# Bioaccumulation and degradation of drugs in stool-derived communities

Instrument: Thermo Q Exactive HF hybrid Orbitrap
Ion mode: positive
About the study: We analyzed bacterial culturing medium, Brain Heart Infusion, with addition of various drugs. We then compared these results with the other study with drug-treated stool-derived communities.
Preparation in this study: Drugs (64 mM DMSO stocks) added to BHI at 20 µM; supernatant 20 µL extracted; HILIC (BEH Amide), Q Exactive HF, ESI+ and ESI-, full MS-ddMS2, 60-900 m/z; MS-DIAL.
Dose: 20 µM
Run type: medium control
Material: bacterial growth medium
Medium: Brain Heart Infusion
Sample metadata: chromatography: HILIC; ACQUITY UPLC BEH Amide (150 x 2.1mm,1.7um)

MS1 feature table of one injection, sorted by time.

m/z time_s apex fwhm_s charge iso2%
360.0187 52 3.4e5 6 - -
197.1109 52 2.3e6 6 - -
326.0433 52 1.2e6 4 - -
110.5220 52 6.1e5 13 - -
214.1070 52 3.6e5 12 - -
466.1398 52 1.2e6 5 1 -
509.1813 52 1.2e6 4 1 -
305.1132 52 5.2e5 5 - -
239.1026 52 3.9e5 4 - -
328.0592 53 1.6e6 7 1 -
477.2436 53 1.5e6 4 1 -
398.0218 53 1.4e6 5 1 -
152.0707 53 1.3e6 7 - -
266.0902 53 9.2e5 5 - -
214.1266 53 7.2e5 9 - -
369.0858 53 5.1e5 6 - -
579.1430 53 4.3e5 3 - -
237.1347 53 3.4e5 7 - -
324.0834 53 3.4e5 6 - -
116.1436 53 1.4e6 18 - -
268.1657 53 1.4e6 7 1 -
252.1496 53 1.3e6 7 1 69
177.1387 53 1.0e6 9 - -
209.1286 53 9.3e5 5 - -
224.0117 53 8.4e5 16 - -
284.1007 53 5.9e5 7 - -
481.1386 53 4.9e5 3 - -
105.0702 54 9.0e5 9 - -
141.1023 54 8.5e5 6 - -
113.1076 54 7.0e5 6 - -
74.5247 54 6.8e5 7 - -
223.1805 54 5.7e5 9 - -
337.1395 54 4.6e5 6 - -
288.1918 54 3.4e5 7 - -
533.1352 54 3.8e6 5 1 -
99.0556 54 3.3e6 5 - -
323.0802 54 2.2e6 7 - -
257.1649 54 1.5e6 8 - -
245.0958 54 1.5e6 2 - -
455.2616 54 1.0e6 4 1 -
74.5233 54 9.8e5 7 - -
233.1032 54 8.1e5 6 - -
467.2866 54 4.8e5 7 - -
375.0674 54 4.5e5 5 - -
144.0809 54 4.4e5 14 - -
179.0452 54 4.3e5 4 - -
327.0082 54 4.1e5 28 - -
525.2235 54 3.9e5 5 - -
141.0659 54 3.4e5 12 - -
170.0813 54 2.0e6 6 1 -
194.1540 54 1.9e6 86 - -
491.2590 54 5.4e5 5 - -
171.0765 54 3.8e5 5 - -
470.2614 55 1.5e6 5 1 -
127.0504 55 6.9e5 5 - -
539.2394 55 6.4e5 3 - -
149.0234 55 4.9e5 62 - -
114.0552 55 3.6e6 6 1 -
524.1807 55 1.0e6 5 1 -
274.1186 55 7.3e5 7 - -
230.1399 55 6.2e5 10 - -
469.2775 55 5.4e5 5 - -
131.0816 56 1.9e6 5 - -
238.1187 56 9.8e5 6 - -
183.0766 56 4.4e5 3 - -
323.1271 56 4.0e5 4 - -
305.1610 56 3.7e5 6 - -
243.1486 56 3.5e6 8 - -
183.0951 56 3.3e6 5 - -
86.0968 56 3.1e6 10 - -
338.0798 56 2.8e6 5 1 -
545.1356 56 1.9e6 11 1 57
238.1338 56 1.8e6 7 - -
379.1065 56 8.7e5 5 - -
539.1797 56 6.1e5 5 - -
487.2588 56 4.7e5 7 - -
680.4802 56 4.5e5 10 - -
485.2597 56 3.9e5 3 - -
331.9150 56 3.7e5 4 - -
261.1270 57 4.0e6 11 - -
294.1182 57 3.1e6 8 1 -
282.1198 57 2.3e6 5 - -
513.1903 57 2.2e6 3 1 -
201.9910 57 1.2e6 5 - -
154.1591 57 6.2e5 11 - -
168.0656 57 5.7e5 5 - -
270.0950 57 4.6e5 11 - -
153.0634 57 4.1e5 3 - -
389.1006 57 4.0e5 3 - -
210.1144 57 1.5e6 5 - -
249.1346 57 9.9e5 7 - -
215.0698 57 8.3e5 5 - -
193.0878 57 6.3e5 4 - -
266.0517 57 6.0e5 4 - -
209.1181 57 4.6e5 4 - -
196.1081 57 3.5e5 8 - -
124.0394 57 3.2e6 2 - -
313.1436 57 9.6e5 101 - -
538.1960 57 7.4e5 5 - -
116.0708 58 3.2e6 7 - -
244.1527 58 1.1e6 9 - -
249.1234 58 9.1e5 9 - -
342.0749 58 7.1e5 5 - -
163.0866 58 7.1e5 8 - -
199.0871 58 6.4e5 9 - -
328.1768 58 6.3e5 6 - -
160.9645 58 4.0e5 5 - -
205.1265 58 3.8e5 9 - -
216.0768 58 3.5e5 8 - -
204.0867 58 4.1e6 6 - -
182.0812 58 2.9e6 9 1 -
202.1075 58 8.9e5 5 - -
516.1641 58 7.2e5 3 - -
265.1177 58 5.4e5 11 - -
337.0960 58 4.1e5 7 - -
192.0879 59 7.5e5 6 - -
258.0740 59 6.1e5 4 - -
483.2428 59 5.3e5 4 - -
280.0379 59 4.9e5 3 - -
175.1230 59 4.5e5 6 - -
501.1643 59 3.9e5 2 - -
204.1231 59 3.4e6 6 - -
72.0813 59 1.8e6 42 - -
209.1649 59 1.6e6 13 - -
315.0638 59 1.1e6 4 - -
493.1480 59 5.5e5 3 - -
262.1302 59 5.1e5 11 - -
164.0706 59 4.8e5 7 - -
162.0761 59 4.8e5 4 - -
226.0686 59 1.9e6 6 - -
158.1176 59 8.8e5 24 - -
515.1828 59 8.3e5 7 1 -
151.0424 59 7.6e5 4 - -
190.1074 60 2.1e6 6 1 -
200.0918 60 1.3e6 8 - -
205.0643 60 1.0e6 9 - -
265.0005 60 1.0e6 3 - -
505.2747 60 1.0e6 6 - -
223.1441 60 7.0e5 7 - -
133.0319 60 6.3e5 4 - -
144.0656 60 6.0e5 11 - -
200.1394 60 5.3e5 9 - -
233.0592 60 5.1e5 5 - -
329.0054 60 3.7e5 59 - -
129.0660 60 7.9e5 6 - -
283.1087 60 6.6e5 9 - -
483.2929 60 5.8e5 8 - -
146.0812 60 4.8e5 8 - -
100.0396 60 4.5e5 3 - -
485.2766 61 5.0e5 6 - -
537.2120 61 3.4e5 5 - -
414.0960 61 1.2e6 4 - -
371.0539 61 6.7e5 4 - -
197.1285 61 2.9e6 12 - -
85.0401 61 1.3e6 6 - -
60.5368 61 8.0e5 9 - -
386.0645 61 7.9e5 5 - -
434.2454 61 5.6e5 13 - -
456.3182 61 5.6e5 6 - -
273.0169 61 5.5e5 6 - -
253.0111 61 4.0e5 5 - -
313.1759 61 4.0e5 9 - -
213.9798 62 3.1e6 6 1 -
559.1779 62 3.0e6 5 1 36
154.9903 62 1.8e6 24 - -
280.1059 62 1.7e6 10 - -
398.0647 62 1.5e6 5 1 15
300.1919 62 1.2e6 9 1 -
231.9903 62 8.7e5 5 - -
287.2078 62 8.5e5 8 - -
291.9936 62 8.1e5 5 - -
174.0762 62 6.4e5 7 - -
311.0796 62 6.2e5 4 - -
413.1118 62 6.0e5 5 - -
470.1701 62 5.4e5 3 - -
60.5378 62 5.4e5 9 - -
345.0382 62 5.3e5 4 - -
107.0607 62 5.2e5 6 - -
250.9672 62 4.4e5 5 - -
169.0795 62 2.4e6 6 - -
129.1024 62 2.2e6 5 - -
357.0381 62 2.0e6 4 1 -
228.0868 62 7.0e5 6 - -
228.1237 62 6.9e5 8 - -
173.0921 62 5.5e5 6 - -
164.0741 62 5.3e5 4 - -
449.2163 62 4.8e5 6 - -
236.1758 62 3.6e5 7 - -
259.0023 62 3.6e5 4 - -
356.2181 63 3.7e6 6 1 -
257.1497 63 2.2e6 12 1 -
433.2423 63 2.1e6 11 - -
428.2588 63 1.9e6 8 1 -
352.1844 63 1.5e6 10 1 -
224.1183 63 9.0e5 7 - -
265.1911 63 9.0e5 6 - -
269.1496 63 8.7e5 7 - -
223.1077 63 5.4e5 7 - -
373.2446 63 5.3e5 6 - -
455.1227 63 5.0e5 6 - -
